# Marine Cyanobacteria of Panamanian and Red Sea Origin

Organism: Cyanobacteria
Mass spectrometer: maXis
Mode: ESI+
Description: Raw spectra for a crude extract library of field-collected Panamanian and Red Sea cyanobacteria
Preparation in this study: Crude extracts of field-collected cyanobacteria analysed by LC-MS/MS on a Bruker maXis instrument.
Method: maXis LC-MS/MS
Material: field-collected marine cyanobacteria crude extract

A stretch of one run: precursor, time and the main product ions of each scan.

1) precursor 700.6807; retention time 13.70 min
strong (>30%): 698.6575 700.6745
medium (5-30%): 632.6140 634.6218 696.6438 697.6395
weak (<5%): 170.0894 181.0532 452.4143 598.5419 628.5778 630.5864 633.6251 698.5515

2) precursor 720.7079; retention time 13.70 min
strong (>30%): 718.6862 720.6998
medium (5-30%): 650.6140 716.6929 717.6959 718.2665
weak (<5%): 105.0699 354.2729 443.3634 464.3434 496.4823 648.6019 706.5223 715.3195

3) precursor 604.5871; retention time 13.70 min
strong (>30%): 602.5657 604.5787
medium (5-30%): 467.4872 534.5084 588.5318 601.4680 601.5557 601.6404 602.6379
weak (<5%): 325.8094 334.3583 337.2812 532.4826 535.5076

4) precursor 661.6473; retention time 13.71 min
strong (>30%): 658.6217 659.6279 661.6411
medium (5-30%): 105.0696 172.1081 337.2300 426.4132 606.5946 646.5673 658.5370 659.3421 659.4651
weak (<5%): 137.1297 608.6010

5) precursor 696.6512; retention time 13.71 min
strong (>30%): 694.6277 694.6827 696.6422
medium (5-30%): 182.0490 340.3562 372.1310 630.6089 692.5881 692.6927 693.4763 693.5229 693.6126 693.6771 694.5570

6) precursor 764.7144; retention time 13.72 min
strong (>30%): 762.6925 764.7073
medium (5-30%): 760.6782 761.6791
weak (<5%): 105.0701 279.0860

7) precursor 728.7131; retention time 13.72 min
strong (>30%): 725.6775 726.6895 728.7059
medium (5-30%): 724.6758
weak (<5%): 105.0708 372.3543 472.2863 562.4894 610.6384 656.6135 658.6252 726.3741 726.4965 726.5829

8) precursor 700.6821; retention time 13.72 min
strong (>30%): 698.6602 700.6738
medium (5-30%): 105.0693 632.6195 633.6176 634.6342 696.6462 697.6401 697.6939
weak (<5%): 107.0260 115.9660 635.6342 681.9433 698.3867

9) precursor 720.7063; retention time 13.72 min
strong (>30%): 717.7073 718.6865 720.7018
medium (5-30%): 578.5594 650.6212 716.6890 717.5905 718.5656
weak (<5%): 279.1943 469.4467 620.6187 682.6810 717.5292 718.4854

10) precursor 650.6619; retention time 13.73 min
strong (>30%): 426.4126 647.6250 648.5514 648.6340 650.6570
medium (5-30%): 424.3927 427.4243 582.6001 630.6291 634.5789 646.6329 647.4559 648.4459 648.4721

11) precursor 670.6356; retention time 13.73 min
strong (>30%): 668.6154 670.6257
medium (5-30%): 105.0679 149.0606 222.0507 245.1978 498.4148 526.5328 627.3721 666.6139 666.6872 667.5912 667.6666 667.7822

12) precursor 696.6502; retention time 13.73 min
strong (>30%): 694.6815 696.6411
medium (5-30%): 105.0682 145.1171 248.2123 552.5400 592.5914 679.5927 688.3672 692.7008 693.6171 693.6750 694.5109 694.6255

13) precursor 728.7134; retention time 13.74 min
strong (>30%): 725.6782 726.6888 728.7039
medium (5-30%): 724.6731
weak (<5%): 105.0676 106.0794 197.0884 656.6100 658.6271 660.6339 689.2849 709.6842 726.5681 727.0089

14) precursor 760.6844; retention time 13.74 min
strong (>30%): 756.6987 757.7029 760.6766
medium (5-30%): 105.0697 121.0637 758.7056
weak (<5%): 103.0574 146.1171 279.0879 297.0916 356.3049 636.6442 637.6494 757.0275

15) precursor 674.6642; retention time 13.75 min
strong (>30%): 672.6402 674.6569
medium (5-30%): 235.0984 425.3915 426.4037 438.3962 454.4396 606.6000 607.5839 608.6104 670.6226 671.5361 671.6262 672.4750

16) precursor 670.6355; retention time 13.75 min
strong (>30%): 667.5989 667.6418 667.6827 668.6129
medium (5-30%): 271.2481 295.1047 478.4237 584.5689 598.5477 601.5090 604.5760 666.5786 666.6690 668.5260

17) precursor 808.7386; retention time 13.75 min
strong (>30%): 806.7109 808.7309
medium (5-30%): 105.0729 148.1246 179.0811 274.2303 315.0516 397.2761 723.7167 724.7154 804.6863 804.7236 805.7249 805.7418

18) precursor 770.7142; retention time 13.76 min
strong (>30%): 766.7148 767.7062 768.6989 770.7112
medium (5-30%): 105.0679 144.0806 146.1177 194.0928 261.0731 279.0905 297.0966 353.1473 766.6387 767.6191

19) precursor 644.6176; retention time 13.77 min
strong (>30%): 642.5999 644.6127
medium (5-30%): 142.9410 147.1140 270.1072 424.3911 630.6437 640.6706 641.3386 641.5789 641.6572 642.3446 642.4099 642.6730

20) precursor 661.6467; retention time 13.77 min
strong (>30%): 658.6256 659.6322 661.6461
medium (5-30%): 105.0727 158.9919 351.2265 589.5513 592.5903 595.6161 628.5029 642.6126 657.4937 658.5189 659.4612

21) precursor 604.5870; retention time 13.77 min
strong (>30%): 602.5685 604.5836
medium (5-30%): 169.1111 382.3100 453.7880 532.4658 532.4984 533.4957 534.4980 601.4705 601.5522 601.6452 602.4700 602.6589

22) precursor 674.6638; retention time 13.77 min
strong (>30%): 672.6453 674.6624
medium (5-30%): 266.1765 426.4141 452.4284 604.5739 606.6008 608.6241 609.6256 671.3483 671.6346 672.5668
weak (<5%): 149.1023 195.0673

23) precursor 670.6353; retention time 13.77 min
strong (>30%): 668.6108 670.6285
medium (5-30%): 105.0724 239.0557 373.3383 584.5092 603.5449 666.6042 667.5769 667.6122 667.6774 667.9809 668.5414

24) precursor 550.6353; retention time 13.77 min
strong (>30%): 550.6324
medium (5-30%): 105.0744 165.1364 183.1150 193.1202 212.2081 291.2036 298.3495 530.0630 533.5120 547.5029 548.3495 548.4915
weak (<5%): 299.3618

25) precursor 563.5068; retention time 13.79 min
strong (>30%): 563.5037
medium (5-30%): 334.3200 561.4850
weak (<5%): 136.0542 262.2466 282.2858 431.4293 516.5192 545.5182 560.3856 560.5287 561.4045

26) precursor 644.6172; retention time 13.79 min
strong (>30%): 642.5965 644.6115
medium (5-30%): 142.9391 391.3857 541.5471 578.5197 641.3351 641.5535 641.5796 641.6651 642.3329 642.6788
weak (<5%): 122.0958 290.2935

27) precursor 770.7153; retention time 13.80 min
strong (>30%): 766.7179 767.7104 768.7029 770.7062
medium (5-30%): 130.0738 144.0916 151.0784 152.1412 554.4095 634.6269 766.6376 767.5623 768.4677 768.5683

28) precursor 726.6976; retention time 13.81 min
strong (>30%): 724.6751 726.6907
medium (5-30%): 722.6579 722.7117 723.6619 723.7154
weak (<5%): 239.0526 303.2641 405.3917 656.6111 658.6246 660.6476 687.4069 724.5515

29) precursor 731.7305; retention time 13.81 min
strong (>30%): 728.7028 729.7090 731.7206
medium (5-30%): 727.6913
weak (<5%): 105.0740 131.0889 160.0772 457.3811 658.6208 659.6345 659.7059 660.6448 729.3913 729.5753

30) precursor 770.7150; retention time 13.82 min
strong (>30%): 766.7112 767.7068 768.6979 770.7103
medium (5-30%): 146.1128 210.0653 252.0933 256.2150 334.2965 480.3282 624.6309 632.6087 766.8436 767.6112

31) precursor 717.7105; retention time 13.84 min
strong (>30%): 713.6791 714.6821 715.6909 717.7037
medium (5-30%): 105.0710 128.1140 177.1559 644.5635 699.5985 714.3501 714.4588 714.9986 715.5392
weak (<5%): 649.6133

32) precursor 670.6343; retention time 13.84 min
strong (>30%): 670.6304
medium (5-30%): 105.0715 563.5038 564.5259 602.5414 624.5285 666.6955 667.5965 667.6596 668.6077

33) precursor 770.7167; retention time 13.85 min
strong (>30%): 766.7152 767.7148 768.7018 770.7097
medium (5-30%): 94.0699 136.0813 144.0765 146.1162 331.2526 398.3772 400.2800 650.6528 766.5054 767.5733

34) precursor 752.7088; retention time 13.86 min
strong (>30%): 750.6841 752.7012
medium (5-30%): 144.0820 748.6755 748.7294 749.6776 749.7294
weak (<5%): 105.0696 109.1034 341.2941 343.3104 634.6315 636.6453 750.5377

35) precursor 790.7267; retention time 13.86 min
strong (>30%): 788.7029 790.7186
medium (5-30%): 146.1190 786.6848 787.7033 788.6261
weak (<5%): 144.0800 189.1619 563.4761 648.6393 658.5972 702.5573 787.7643 788.5356

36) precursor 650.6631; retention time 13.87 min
strong (>30%): 647.6243 648.6334 650.6555
medium (5-30%): 108.0817 378.9135 424.3954 426.4019 580.5954 632.6353 646.6302 647.4424 648.4416 648.4513 648.5151

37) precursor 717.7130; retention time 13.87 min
strong (>30%): 713.6788 714.6796 715.6853 717.7093
medium (5-30%): 105.0702 134.0749 496.4528 612.5840 646.6317 647.5026 647.6318 650.6132 713.5859 714.4786

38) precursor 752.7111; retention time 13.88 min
strong (>30%): 750.6912 752.7004
medium (5-30%): 144.0777 341.2911 634.6325 748.6753 748.7282 749.6709 749.7283
weak (<5%): 105.0692 454.4350 635.6332 748.5212 750.5113

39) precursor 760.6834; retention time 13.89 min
strong (>30%): 757.7053 758.7104 760.6767
medium (5-30%): 105.0693 756.7050 757.5539
weak (<5%): 122.1039 160.0942 636.6296 637.6523 756.8096 757.8284 757.9446 758.5452

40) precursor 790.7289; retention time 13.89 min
strong (>30%): 788.7074 790.7200
medium (5-30%): 108.0788 252.1757 786.6900 787.6942 787.8093
weak (<5%): 144.0776 564.4688 648.6483 649.6161 659.6862 770.5549 787.6384

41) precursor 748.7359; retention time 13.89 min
strong (>30%): 745.7029 746.7165 748.7286
medium (5-30%): 146.1128 242.1954 341.2946 485.4666 529.4418 608.6189 744.7067 745.5544 745.6213 746.5583
weak (<5%): 699.3572

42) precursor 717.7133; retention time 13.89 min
strong (>30%): 713.6819 714.6815 715.6893 717.7047
medium (5-30%): 253.1905 438.4230 447.2983 660.6537 701.5682 712.6528 714.4959 714.5549 715.5060 715.9240

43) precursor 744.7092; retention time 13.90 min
strong (>30%): 740.6989 741.7020
medium (5-30%): 742.7020 744.7034
weak (<5%): 105.0679 146.1250 337.3181 739.6932 740.1666 740.6143 741.3886 741.5995 742.3777 742.6031

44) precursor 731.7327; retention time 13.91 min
strong (>30%): 728.7059 729.7089 731.7258
medium (5-30%): 727.6935
weak (<5%): 105.0698 209.1503 573.8476 659.6323 660.6399 661.6520 728.5015 729.3802 729.9307 730.0632

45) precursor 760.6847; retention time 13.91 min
strong (>30%): 757.7040 758.7094 760.6783
medium (5-30%): 638.6425 756.7036 757.6252
weak (<5%): 105.0684 106.0739 209.1535 485.4154 620.6096 637.6422 660.6490 757.4659

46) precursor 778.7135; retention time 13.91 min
strong (>30%): 144.0792 634.6292 662.6639 775.6984 775.7471 776.7014 778.7078
medium (5-30%): 181.0511 190.2445 235.0622 632.6063 635.6368 774.5927 774.7014

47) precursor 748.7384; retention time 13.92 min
strong (>30%): 746.7125 748.7321
medium (5-30%): 250.1398 314.2900 343.3193 346.2638 678.6637 744.7066 745.5609 745.6339 745.7025 746.5239 746.6099
weak (<5%): 341.3024

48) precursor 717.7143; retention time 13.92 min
strong (>30%): 713.6791 714.6829 715.6929 717.7064
medium (5-30%): 245.1885 586.5999 650.6167 702.6641 715.3184 715.3672 715.5354 715.6071 716.0073 716.1661

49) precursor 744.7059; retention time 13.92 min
strong (>30%): 740.6985 741.7028 742.7020
medium (5-30%): 242.1988 744.7034
weak (<5%): 122.0982 296.3364 623.6049 659.4172 672.6322 741.2935 741.8792 742.5663

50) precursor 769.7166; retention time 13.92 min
strong (>30%): 765.7122 766.7139 767.7091
medium (5-30%): 108.0800 146.1160 209.1580 661.6224 765.4363 767.5753
weak (<5%): 624.6296

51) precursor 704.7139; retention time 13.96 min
strong (>30%): 704.7094
medium (5-30%): 702.6894
weak (<5%): 701.6810

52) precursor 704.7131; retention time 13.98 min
strong (>30%): 704.7066
medium (5-30%): 701.6821 702.6943
weak (<5%): 188.1134 286.1485 322.1635 350.1577 564.6040 634.6248 635.6293 661.4000 668.8047 700.6643 701.5524

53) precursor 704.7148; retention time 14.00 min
strong (>30%): 704.7080
medium (5-30%): 702.6906
weak (<5%): 286.1437 322.1645 350.1620 591.3856 632.6119 634.6271 635.6349 700.6746 701.6796

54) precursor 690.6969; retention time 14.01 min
strong (>30%): 690.6892
medium (5-30%): 686.4405 686.6652 687.4396 687.6559 688.4456 688.6725
weak (<5%): 440.3932 460.5560 551.3267 620.6116 622.6243 663.4624 685.4352

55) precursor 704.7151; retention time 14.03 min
strong (>30%): 704.7084
medium (5-30%): 702.6913
weak (<5%): 632.6163 634.6295 635.6322 700.6807 701.6788

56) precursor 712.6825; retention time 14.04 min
strong (>30%): 712.6750
medium (5-30%): 710.6583
weak (<5%): 105.0712 106.0738 142.9401 495.2608 496.2625 646.6369 664.4621 666.7027 708.6501 708.7134 709.6407 709.6789

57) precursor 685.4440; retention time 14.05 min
strong (>30%): 685.4372
weak (<5%): 138.0957 335.9425 496.2741 617.5142 618.5946 645.4604 647.4665 664.4470 665.4589 682.5293 682.6212 683.5338 683.6323

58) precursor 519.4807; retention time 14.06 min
strong (>30%): 519.4753
medium (5-30%): 517.3702
weak (<5%): 133.1025 135.1196 155.0826 159.1169 211.1462 223.1440 263.1869 416.3408 417.3574 430.3579 517.4703

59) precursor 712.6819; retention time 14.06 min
strong (>30%): 710.6575 712.6760
medium (5-30%): 709.6458
weak (<5%): 105.0685 108.0840 163.1459 615.5504 647.4688 708.6406 708.7117 709.4208 709.5124 710.7894 710.9033

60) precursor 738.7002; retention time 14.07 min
strong (>30%): 738.6932
medium (5-30%): 736.6758
weak (<5%): 105.0701 181.0507 253.0700 734.6621 735.6620 735.7151

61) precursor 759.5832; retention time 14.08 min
strong (>30%): 759.5750
medium (5-30%): 495.2675 535.3230 551.3284 647.4487 648.4523 663.4551 664.4578 756.7099 757.7152
weak (<5%): 94.0638 552.3298 649.4587 755.7090

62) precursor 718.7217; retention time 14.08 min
strong (>30%): 495.2663 663.4535 664.4579 714.6888 715.6939 716.7017 718.7172
medium (5-30%): 439.2065 496.2769 551.3270 552.3322 607.3962 648.6403 715.3649

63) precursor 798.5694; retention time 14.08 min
strong (>30%): 136.1114 796.7219
medium (5-30%): 134.0964 137.1126 160.0779 311.2999 344.3380 598.5363 637.6429 660.6350 722.7220 794.7048 795.7158 796.6630

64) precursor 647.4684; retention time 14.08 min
strong (>30%): 142.9391 645.4474 647.4610
medium (5-30%): 146.1164 279.2294 424.3993 426.4127 481.2681 540.5384 580.5787 629.4347 643.5660 644.6071 645.6094

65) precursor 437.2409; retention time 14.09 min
strong (>30%): 437.2372
medium (5-30%): 100.0751 147.1116 243.0876 363.1660 435.1805 435.2186

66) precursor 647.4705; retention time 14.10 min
strong (>30%): 142.9387 645.4520 647.4622
medium (5-30%): 144.9344 223.1305 424.3962 426.4090 491.9397 578.5444 629.4449 643.5496 644.6110 644.6816 645.6110

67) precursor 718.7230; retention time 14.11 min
strong (>30%): 663.4576 715.6897 716.7031 718.7158
medium (5-30%): 105.0691 439.2000 495.2629 496.2668 551.3312 607.3893 608.4059 652.6448 664.4645 714.6864

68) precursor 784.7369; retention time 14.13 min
strong (>30%): 122.0965 782.7125 784.7297
medium (5-30%): 107.0725 123.0968 128.1103 144.0792 495.2619 559.5031 638.6431 662.6576 663.4512 780.7070 781.7142

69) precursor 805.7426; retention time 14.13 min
strong (>30%): 146.1176
medium (5-30%): 144.0830 147.1196 660.6437 662.6570 663.6601 803.6019 803.7156 805.7331
weak (<5%): 145.0810 722.7352 727.5878 802.7014 802.7510

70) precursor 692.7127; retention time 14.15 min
strong (>30%): 690.6909 692.7059
medium (5-30%): 142.9389 191.1840 511.3791 648.4684 649.4763 689.6725 690.5909
weak (<5%): 621.6134 623.4836 635.6299 689.4100 690.4821

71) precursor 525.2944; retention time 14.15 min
strong (>30%): 525.2900
medium (5-30%): 439.8227 522.2761 522.7708 523.2764 523.3551 523.4310 523.6019 523.7625

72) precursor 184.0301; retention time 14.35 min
strong (>30%): 97.9684 141.9576 159.9695
medium (5-30%): 96.9681 98.9871 113.9644 114.9679 116.9707 117.9793 126.9690 131.9747 139.9905 143.9607 143.9948
